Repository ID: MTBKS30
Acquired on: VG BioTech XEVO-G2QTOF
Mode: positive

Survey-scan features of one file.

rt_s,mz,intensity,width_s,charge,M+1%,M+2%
106,241.155,5.5e2,2,-,-,-
106,166.054,3.7e2,1,-,-,-
106,166.071,3.4e2,2,-,-,-
107,123.041,3.8e2,0,-,-,-
107,166.058,4.8e2,1,-,-,-
107,141.961,3.7e2,1,-,-,-
107,241.154,6.3e2,4,-,-,-
107,147.044,5.8e2,4,-,-,-
108,308.085,5.6e2,1,-,-,-
108,130.048,3.9e2,2,-,-,-
108,307.584,3.8e2,4,-,-,-
108,308.094,5.9e2,1,-,-,-
109,202.184,3.3e2,1,-,-,-
109,308.089,6.0e2,1,-,-,-
110,122.068,5.3e2,3,-,-,-
110,166.087,4.2e2,1,-,-,-
111,128.951,4.8e2,4,-,-,-
112,269.108,6.2e2,3,-,-,-
112,139.002,4.0e2,2,-,-,-
112,202.951,4.8e2,7,-,-,-
113,307.090,5.5e2,1,-,-,-
113,241.154,4.2e2,4,-,-,-
114,129.015,4.8e2,1,-,-,-
114,142.119,4.4e2,1,-,-,-
114,186.078,3.5e2,2,-,-,-
114,284.097,3.8e2,1,-,-,-
114,141.957,3.6e2,1,-,-,-
114,142.123,7.8e2,4,-,-,-
115,141.959,6.3e2,1,-,-,-
115,186.075,4.7e2,4,-,-,-
115,169.977,3.6e2,2,-,-,-
115,284.101,5.2e2,1,-,-,-
116,203.184,4.1e2,3,-,-,-
116,201.165,3.6e2,2,-,-,-
116,139.002,4.6e2,3,1,12,-
116,201.169,4.1e2,3,-,-,-
117,152.054,4.5e2,1,1,16,-
117,128.951,4.7e2,4,-,-,-
117,116.051,4.3e2,2,-,-,-
118,325.129,4.4e2,1,-,-,-
118,141.956,3.8e2,1,-,-,-
118,116.054,3.7e2,1,-,-,-
118,237.089,3.6e2,1,-,-,-
118,325.140,9.3e2,3,-,-,-
118,182.985,3.3e2,3,-,-,-
119,132.105,3.3e2,1,-,-,-
119,120.081,5.3e2,3,-,-,-
119,169.975,3.4e2,1,-,-,-
119,605.234,4.8e2,1,-,-,-
119,110.020,3.3e2,3,-,-,-
120,221.087,3.5e2,1,-,-,-
120,175.085,3.6e2,1,-,-,-
120,130.966,6.3e2,9,-,-,-
120,141.958,5.1e2,2,-,-,-
121,202.952,5.2e2,3,-,-,-
121,169.979,3.3e2,2,-,-,-
121,163.086,8.8e2,2,-,-,-
121,221.093,7.6e2,1,-,-,-
121,141.959,4.2e2,7,-,-,-
121,175.087,4.9e2,2,-,-,-
121,203.081,9.1e2,3,1,18,-
122,128.949,4.8e2,1,-,-,-
122,306.101,6.5e2,2,-,-,-
123,152.080,4.2e2,0,-,-,-
123,202.953,4.0e2,1,-,-,-
123,120.080,6.6e2,3,-,-,-
123,127.035,3.4e2,1,-,-,-
123,145.048,4.9e2,2,-,-,-
123,229.111,4.1e2,2,-,-,-
123,318.041,3.5e2,2,-,-,-
124,169.978,3.5e2,4,-,-,-
124,476.119,4.5e2,1,-,-,-
124,186.954,3.5e2,1,-,-,-
124,127.039,3.8e2,2,-,-,-
124,605.223,8.3e2,1,-,-,-
124,202.949,4.3e2,3,-,-,-
127,131.068,3.6e2,2,-,-,-
127,164.040,4.0e2,2,-,-,-
127,130.967,5.1e2,2,-,-,-
127,352.233,3.6e2,3,-,-,-
128,164.037,3.2e2,1,-,-,-
128,88.112,9.1e2,3,-,-,-
128,286.140,5.2e2,3,-,-,-
128,181.064,8.9e2,2,-,-,-
128,164.047,3.5e2,1,-,-,-
128,271.073,4.4e2,3,-,-,-
128,460.219,6.0e2,3,1,21,-
129,345.142,3.3e2,2,-,-,-
129,127.071,7.0e2,3,-,-,-
129,164.042,6.8e2,4,1,18,-
129,271.076,3.3e2,1,-,-,-
129,370.240,4.0e2,2,-,-,-
129,460.214,3.9e2,2,-,-,-
129,409.058,3.4e2,1,-,-,-
130,202.950,5.0e2,1,-,-,-
130,181.066,4.9e2,1,-,-,-
130,606.227,4.6e2,1,-,-,-
130,139.040,3.6e2,2,-,-,-
130,186.955,3.5e2,1,-,-,-
130,193.071,4.6e2,4,-,-,-
130,605.238,9.1e2,1,-,-,-
130,139.037,4.4e2,1,-,-,-
131,467.052,5.0e2,2,-,-,-
131,169.977,3.3e2,4,-,-,-
131,139.040,3.9e2,1,-,-,-
131,128.950,4.3e2,1,-,-,-
132,139.037,3.6e2,1,-,-,-
132,141.958,3.8e2,3,-,-,-
132,202.951,4.0e2,6,-,-,-
132,411.071,3.4e2,1,-,-,-
133,234.113,8.3e2,3,-,-,-
133,247.129,7.4e2,3,-,-,-
133,234.119,3.3e2,1,-,-,-
133,249.122,4.4e2,1,-,-,-
133,186.956,4.0e2,1,-,-,-
133,128.947,4.0e2,1,-,-,-
134,123.044,9.4e2,3,-,-,-
134,129.020,3.2e2,1,-,-,-
134,186.958,3.9e2,2,-,-,-
135,138.055,5.0e2,2,-,-,-
135,192.067,3.8e2,2,-,-,-
135,193.071,5.5e2,2,-,-,-
135,355.101,4.9e2,2,-,-,-
135,128.951,3.9e2,3,-,-,-
136,192.065,5.4e2,2,-,-,-
136,605.231,3.4e2,1,-,-,-
136,138.091,3.9e2,3,-,-,-
136,190.086,4.0e2,2,-,-,-
136,209.091,4.7e2,3,-,-,-
136,121.065,5.5e2,2,-,-,-
137,168.091,4.4e2,2,-,-,-
137,103.054,6.6e2,2,-,-,-
137,158.071,8.6e2,2,2,23,-
137,128.951,4.2e2,2,-,-,-
137,169.979,3.2e2,1,-,-,-
138,158.081,4.6e2,1,-,-,-
139,237.089,4.0e2,1,-,-,-
139,168.065,3.8e2,2,-,-,-
139,158.069,4.4e2,1,-,-,-
139,202.950,4.2e2,1,-,-,-
139,158.077,4.6e2,1,-,-,-
140,158.086,3.3e2,1,-,-,-
140,169.977,4.2e2,3,-,-,-
140,202.952,3.7e2,2,-,-,-
140,141.959,4.6e2,1,-,-,-
140,130.966,7.5e2,7,-,-,-
141,158.081,5.1e2,2,-,-,-
141,129.018,3.7e2,2,-,-,-
142,605.244,4.3e2,2,-,-,-
142,227.105,3.8e2,1,-,-,-
142,483.201,4.2e2,1,-,-,-
142,382.190,3.6e2,1,-,-,-
142,128.951,4.9e2,5,-,-,-
142,483.193,3.5e2,2,-,-,-
142,169.973,3.7e2,1,-,-,-
143,202.112,4.0e2,1,-,-,-
143,355.103,3.8e2,1,-,-,-
143,373.113,4.2e2,3,-,-,-
144,605.235,3.5e2,1,-,-,-
144,110.019,3.6e2,1,-,-,-
144,221.092,3.9e2,3,-,-,-
144,202.107,8.2e2,2,-,-,-
145,193.071,4.0e2,4,-,-,-
145,253.143,5.2e2,4,-,-,-
145,249.122,6.9e2,3,-,-,-
145,130.969,5.2e2,2,-,-,-
146,111.020,4.2e2,2,-,-,-
146,202.952,4.7e2,2,-,-,-
146,355.105,5.4e2,1,-,-,-
146,250.131,4.8e2,3,-,-,-
146,371.097,3.5e2,1,-,-,-
147,373.112,3.9e2,1,-,-,-
147,141.958,4.5e2,7,-,-,-
147,155.033,3.4e2,2,-,-,-
147,606.239,3.7e2,3,-,-,-
147,249.125,4.0e2,1,-,-,-
147,355.099,5.7e2,1,-,-,-
148,186.956,5.1e2,2,-,-,-
148,186.112,3.7e2,1,-,-,-
148,283.169,3.9e2,1,-,-,-
148,283.164,3.8e2,1,-,-,-
149,186.955,4.4e2,1,-,-,-
150,186.960,4.2e2,1,-,-,-
150,171.990,3.6e2,1,-,-,-
150,484.199,3.6e2,1,-,-,-
151,111.019,3.7e2,1,-,-,-
151,147.043,4.6e2,2,-,-,-
151,141.958,3.7e2,1,-,-,-
151,207.047,3.4e2,1,-,-,-
152,169.979,4.2e2,2,-,-,-
153,153.054,8.5e2,3,-,-,-
153,195.064,7.1e2,3,1,19,-
153,484.203,3.8e2,3,1,34,-
153,128.950,6.1e2,3,-,-,-
154,258.134,3.2e2,1,-,-,-
154,335.112,4.2e2,2,-,-,-
154,111.020,4.0e2,3,-,-,-
154,139.038,7.5e2,3,-,-,-
154,163.038,5.0e2,3,-,-,-
155,342.212,6.4e2,2,1,14,-
155,202.951,3.9e2,2,-,-,-
155,186.956,4.3e2,3,-,-,-
155,984.377,3.4e2,1,-,-,-
155,146.117,4.6e2,3,-,-,-
155,169.977,4.5e2,3,-,-,-
156,168.065,4.6e2,1,-,-,-
156,171.992,3.4e2,4,-,-,-
156,984.357,4.4e2,1,1,74,-
156,141.958,5.4e2,1,-,-,-
156,484.202,5.1e2,2,-,-,-
156,251.140,3.3e2,2,-,-,-
157,792.280,4.0e2,2,-,-,-
158,519.145,4.6e2,1,-,-,-
159,137.060,7.9e2,3,1,14,-
159,726.228,5.1e2,2,-,-,-
159,164.040,4.5e2,1,-,-,-
159,705.165,6.7e2,1,-,-,-
159,224.129,4.2e2,2,-,-,-
159,724.200,4.8e2,3,1,46,-
159,516.119,9.7e2,1,-,-,-
159,735.650,6.0e2,2,2,87,-
159,1417.358,4.3e2,2,-,-,-
159,1417.385,6.5e2,2,1,41,-
159,706.180,4.1e2,1,-,-,-
159,298.098,3.8e2,3,-,-,-
160,323.058,4.3e2,2,-,-,-
160,182.984,3.9e2,2,-,-,-
160,708.188,8.0e2,1,-,-,-
160,747.153,6.7e2,3,-,-,-
160,518.145,4.4e2,2,-,-,-
160,223.134,3.3e2,2,-,-,-
160,747.141,4.2e2,3,-,-,-
160,500.119,4.1e2,1,-,-,-
160,724.212,3.8e2,2,-,-,-
160,518.131,6.8e2,2,1,19,-
160,745.137,3.5e2,1,-,-,-
160,659.161,3.4e2,1,-,-,-
160,804.138,5.7e2,1,-,-,-
160,141.958,3.4e2,4,-,-,-
160,110.020,4.5e2,11,-,-,-
160,723.185,4.3e2,3,-,-,-
161,1418.372,3.3e2,1,-,-,-
161,707.196,7.1e2,1,-,-,-
161,723.168,4.0e2,1,-,-,-
161,267.159,4.6e2,2,-,-,-
161,518.142,7.0e2,1,1,37,-
161,708.180,5.5e2,1,-,-,-
161,726.223,4.9e2,2,-,-,-
161,164.041,3.4e2,1,-,-,-
162,341.064,7.6e2,1,-,-,-
162,248.128,7.2e2,3,-,-,-
162,147.047,6.7e2,0,-,-,-
162,499.117,6.1e2,1,-,-,-
162,708.190,4.9e2,1,-,-,-
162,287.117,3.9e2,1,-,-,-
162,169.976,3.5e2,1,-,-,-
162,706.179,3.2e2,2,-,-,-
162,518.141,3.2e2,1,-,-,-
163,691.192,5.8e2,1,-,-,-
163,726.220,5.1e2,1,-,-,-
163,235.144,5.0e2,2,1,21,-
163,341.068,4.2e2,1,-,-,-
163,202.952,3.8e2,1,-,-,-
163,182.987,3.8e2,1,-,-,-
164,169.049,6.8e2,2,-,-,-
164,128.951,5.3e2,3,-,-,-
164,661.180,7.7e2,1,-,-,-
164,499.130,4.3e2,1,-,-,-
164,449.206,3.6e2,1,-,-,-
164,708.176,4.0e2,2,-,-,-
164,177.053,4.8e2,1,-,-,-
164,518.144,4.4e2,1,-,-,-
164,723.181,3.5e2,1,1,24,-
164,692.194,6.4e2,2,-,-,-
165,708.185,7.4e2,1,-,-,-
165,747.154,8.2e2,2,1,56,-
165,726.231,5.5e2,2,-,-,-
165,808.123,5.4e2,1,1,67,-
165,307.168,9.7e2,3,-,-,-
165,287.115,8.2e2,3,-,-,-
165,659.152,3.9e2,2,-,-,-
165,762.102,3.3e2,2,-,-,-
165,727.223,6.1e2,2,-,-,-
165,658.154,8.2e2,2,-,-,-
165,273.060,7.0e2,3,-,-,-
165,708.176,7.2e2,1,-,-,-
165,141.957,3.8e2,2,-,-,-
165,727.198,3.8e2,1,-,-,-
165,736.151,3.4e2,1,-,-,-
166,711.197,5.2e2,2,1,25,-
166,447.116,3.7e2,2,-,-,-
166,808.109,6.8e2,2,-,-,-
166,726.218,6.3e2,2,-,-,-
166,803.120,4.8e2,1,-,-,-
166,658.155,9.7e2,4,-,-,-
166,674.152,6.6e2,2,-,-,-
166,402.568,5.5e2,1,-,-,-
166,747.140,5.9e2,1,-,-,-
166,171.992,3.9e2,1,-,-,-
166,913.297,3.8e2,1,-,-,-
166,158.959,9.0e2,1,-,-,-
166,662.170,4.4e2,2,-,-,-
166,659.174,4.0e2,1,-,-,-
167,402.574,4.4e2,1,-,-,-
167,708.165,3.9e2,2,-,-,-
167,307.173,3.7e2,1,-,-,-
167,708.191,4.8e2,2,-,-,-
167,518.145,4.4e2,1,-,-,-
167,705.173,5.3e2,1,-,-,-
167,808.126,3.3e2,1,-,-,-
168,159.092,4.7e2,1,-,-,-
168,181.049,3.9e2,2,-,-,-
168,674.150,5.7e2,2,-,-,-
168,327.120,3.5e2,1,-,-,-
168,345.133,6.0e2,2,1,17,-
168,146.059,7.3e2,2,-,-,-
168,759.295,4.1e2,2,-,-,-
168,186.956,3.4e2,2,-,-,-
168,708.175,5.1e2,1,-,-,-
169,111.020,4.0e2,1,-,-,-
169,209.093,3.8e2,1,-,-,-
169,345.126,3.8e2,2,-,-,-
169,487.115,3.6e2,1,-,-,-
169,181.086,4.1e2,1,-,-,-
169,273.063,7.6e2,1,-,-,-
169,726.228,3.5e2,1,-,-,-
169,137.059,5.1e2,3,-,-,-
169,692.173,9.3e2,1,-,-,-
169,169.976,3.8e2,1,-,-,-
169,337.093,3.4e2,1,-,-,-
169,182.984,3.3e2,3,-,-,-
170,487.119,4.7e2,1,-,-,-
170,674.144,4.2e2,1,-,-,-
170,707.196,9.4e2,1,-,-,-
170,206.103,4.4e2,1,-,-,-
170,501.134,3.6e2,1,-,-,-
170,190.085,7.1e2,3,-,-,-
170,344.115,5.1e2,3,-,-,-
170,337.087,4.3e2,1,-,-,-
170,189.077,4.2e2,1,-,-,-
170,341.070,4.2e2,1,-,-,-
170,179.033,7.6e2,2,-,-,-
170,448.113,4.0e2,1,-,-,-
170,341.090,3.6e2,2,-,-,-
170,356.106,3.3e2,1,-,-,-
171,1418.359,4.1e2,1,-,-,-
171,171.991,3.3e2,1,-,-,-
171,674.155,3.5e2,1,1,45,-
171,1090.753,3.3e2,1,2,83,-
171,190.088,3.2e2,1,-,-,-
171,726.225,7.5e2,1,-,-,-
171,518.131,4.3e2,2,-,-,-
171,723.188,4.0e2,1,-,-,-
171,693.175,3.3e2,1,-,-,-
171,736.168,6.2e2,1,2,76,-
171,735.654,5.8e2,2,-,-,-
171,266.160,4.9e2,1,-,-,-
171,1415.371,3.8e2,1,-,-,-
171,341.067,5.4e2,1,-,-,-
171,747.148,8.5e2,4,1,33,19
171,708.211,4.1e2,1,-,-,-
171,337.092,5.0e2,2,-,-,-
171,763.123,3.6e2,1,-,-,-
171,279.170,5.3e2,2,-,-,-
172,659.160,6.1e2,2,-,-,-
172,499.121,7.1e2,2,1,32,-
172,469.112,5.7e2,1,-,-,-
172,1415.339,3.5e2,2,1,63,-
172,454.175,3.3e2,1,-,-,-
172,658.162,8.5e2,2,-,-,-
172,737.161,3.7e2,2,1,33,-
172,169.977,3.4e2,1,-,-,-
172,661.167,5.1e2,1,-,-,-
172,735.646,4.0e2,1,-,-,-
172,163.076,4.8e2,2,-,-,-
172,313.074,3.9e2,1,-,-,-
172,394.589,3.6e2,1,-,-,-
172,248.125,3.3e2,1,-,-,-
172,706.166,7.3e2,1,-,-,-
172,658.148,5.5e2,1,-,-,-
172,179.035,3.6e2,1,-,-,-
173,736.155,7.3e2,3,2,66,-
173,224.125,6.2e2,1,-,-,-
173,1416.362,4.1e2,2,-,-,-
173,341.062,3.6e2,2,-,-,-
173,448.119,4.8e2,2,-,-,-
173,382.060,4.5e2,2,-,-,-
173,735.656,4.1e2,1,-,-,-
173,726.238,4.5e2,1,-,-,-
173,1415.411,3.8e2,1,-,-,-
173,736.146,5.5e2,0,-,-,-
173,735.144,3.8e2,1,-,-,-
173,344.110,3.3e2,3,-,-,-
173,131.049,9.7e2,3,-,-,-
173,243.142,7.3e2,2,-,-,-
173,706.179,5.0e2,1,-,-,-
173,402.576,4.6e2,1,-,-,-
173,724.204,4.3e2,2,-,-,-
173,248.128,5.2e2,3,-,-,-
173,500.123,3.4e2,0,-,-,-
